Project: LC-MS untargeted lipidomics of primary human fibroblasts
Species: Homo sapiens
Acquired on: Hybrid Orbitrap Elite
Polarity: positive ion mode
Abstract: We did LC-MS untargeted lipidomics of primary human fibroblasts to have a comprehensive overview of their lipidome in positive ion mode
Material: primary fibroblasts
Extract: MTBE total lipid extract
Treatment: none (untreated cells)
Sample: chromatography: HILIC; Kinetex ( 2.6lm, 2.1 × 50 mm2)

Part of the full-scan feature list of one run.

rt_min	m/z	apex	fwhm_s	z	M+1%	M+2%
4.79	449.337	1.3e4	11	-	-	-
4.82	813.574	2.3e4	4	2	68	-
4.83	782.569	5.2e4	4	1	51	-
4.83	812.617	2.0e4	5	1	50	-
4.83	328.892	1.4e4	19	-	-	-
4.83	287.078	1.3e4	4	-	-	-
4.86	789.619	3.6e4	5	1	59	-
4.86	780.554	2.3e4	6	1	32	-
4.86	768.591	1.9e4	3	1	33	-
4.88	794.606	1.5e4	9	1	67	-
4.90	786.601	2.9e5	5	1	43	8
4.90	788.617	1.3e5	5	1	51	17
4.92	279.093	1.2e5	30	-	-	-
4.92	784.585	6.8e4	6	1	53	-
4.93	772.586	4.8e4	5	1	36	-
4.94	774.601	3.5e4	6	1	46	-
4.94	303.155	1.9e4	9	-	-	-
4.94	835.587	1.5e4	5	2	58	-
4.94	401.066	1.4e4	6	-	-	-
4.96	718.575	1.6e4	6	1	37	-
4.96	756.554	1.6e4	7	-	-	-
4.97	760.585	5.9e5	5	1	45	15
4.97	758.570	1.4e5	6	1	50	-
4.97	763.595	1.3e4	4	-	-	-
4.99	329.005	8.5e4	14	-	-	-
5.00	746.570	5.9e4	5	1	39	-
5.00	311.129	1.7e4	13	-	-	-
5.01	287.081	2.8e5	16	-	-	-
5.01	746.606	4.2e4	6	1	45	28
5.01	748.585	1.8e4	6	1	74	-
5.03	732.554	1.6e5	6	1	38	5
5.03	730.538	1.8e4	7	1	52	-
5.05	734.569	1.9e5	4	1	37	8
5.05	309.227	2.2e4	43	-	-	-
5.07	720.590	2.1e4	5	1	32	-
5.08	720.554	2.9e4	4	1	44	-
5.08	388.342	1.4e4	45	-	-	-
5.11	706.538	6.5e4	4	1	40	-
5.11	258.110	4.4e4	13	-	-	-
5.15	279.093	9.5e4	3	-	-	-
5.19	258.110	5.6e4	5	-	-	-
5.19	399.068	4.2e4	7	-	-	-
5.19	231.067	2.5e4	6	-	-	-
5.19	401.066	2.3e4	6	-	-	-
5.19	285.096	1.4e4	8	-	-	-
5.19	408.245	1.4e4	6	-	-	-
5.19	416.233	1.3e4	8	-	-	-
5.19	287.078	1.2e4	21	-	-	-
5.22	287.081	2.7e5	11	-	-	-
5.27	258.110	7.4e4	5	-	-	-
5.30	331.209	3.2e4	22	-	-	-
5.34	373.220	1.2e4	26	-	-	-
5.40	327.008	8.4e4	61	-	-	-
5.47	338.150	1.3e4	9	-	-	-
5.53	391.284	1.3e5	51	-	-	-
5.60	206.190	1.4e4	13	-	-	-
5.62	258.110	2.0e5	12	-	-	-
5.66	206.243	1.3e4	12	-	-	-
5.67	813.685	7.1e4	5	1	55	-
5.67	811.669	2.3e4	5	1	37	-
5.68	329.005	8.0e4	84	-	-	-
5.70	280.092	1.5e4	27	-	-	-
5.71	279.093	1.1e5	43	-	-	-
5.71	787.669	2.0e4	5	1	52	-
5.71	328.892	1.5e4	38	-	-	-
5.73	258.110	2.6e5	7	-	-	-
5.74	785.653	1.5e4	4	-	-	-
5.74	309.937	1.4e4	16	-	-	-
5.75	399.068	4.0e4	6	-	-	-
5.78	287.081	2.8e5	30	-	-	-
5.79	331.002	2.4e4	48	-	-	-
5.81	705.590	2.9e4	5	1	53	-
5.82	258.110	3.0e5	21	-	-	-
5.85	403.232	1.3e4	6	-	-	-
5.86	279.159	3.9e4	93	-	-	-
5.86	259.113	2.9e4	27	-	-	-
5.88	283.098	2.2e4	6	-	-	-
5.88	311.129	1.5e4	5	-	-	-
5.88	363.293	1.2e4	16	-	-	-
5.89	231.067	1.9e4	12	-	-	-
5.97	703.575	1.7e5	5	1	35	9
5.99	309.227	2.9e4	68	-	-	-
6.03	372.319	1.6e4	30	-	-	-
6.10	283.098	2.0e4	8	-	-	-
6.10	231.067	1.9e4	6	-	-	-
6.15	228.196	1.2e4	9	-	-	-
6.19	287.081	2.4e5	2	-	-	-
6.23	327.008	6.4e4	3	-	-	-
6.25	251.185	4.1e4	114	-	-	-
6.27	287.081	2.6e5	6	-	-	-
6.32	279.093	9.4e4	10	-	-	-
6.37	401.066	1.5e4	11	-	-	-
6.40	338.150	1.3e4	18	-	-	-
6.43	279.093	9.1e4	3	-	-	-
6.49	287.081	2.5e5	14	-	-	-
6.52	279.159	3.5e4	6	-	-	-
6.52	206.242	1.3e4	93	-	-	-
6.54	327.008	8.0e4	47	-	-	-
6.59	345.134	8.8e4	8	-	-	-
6.59	399.068	3.2e4	7	-	-	-
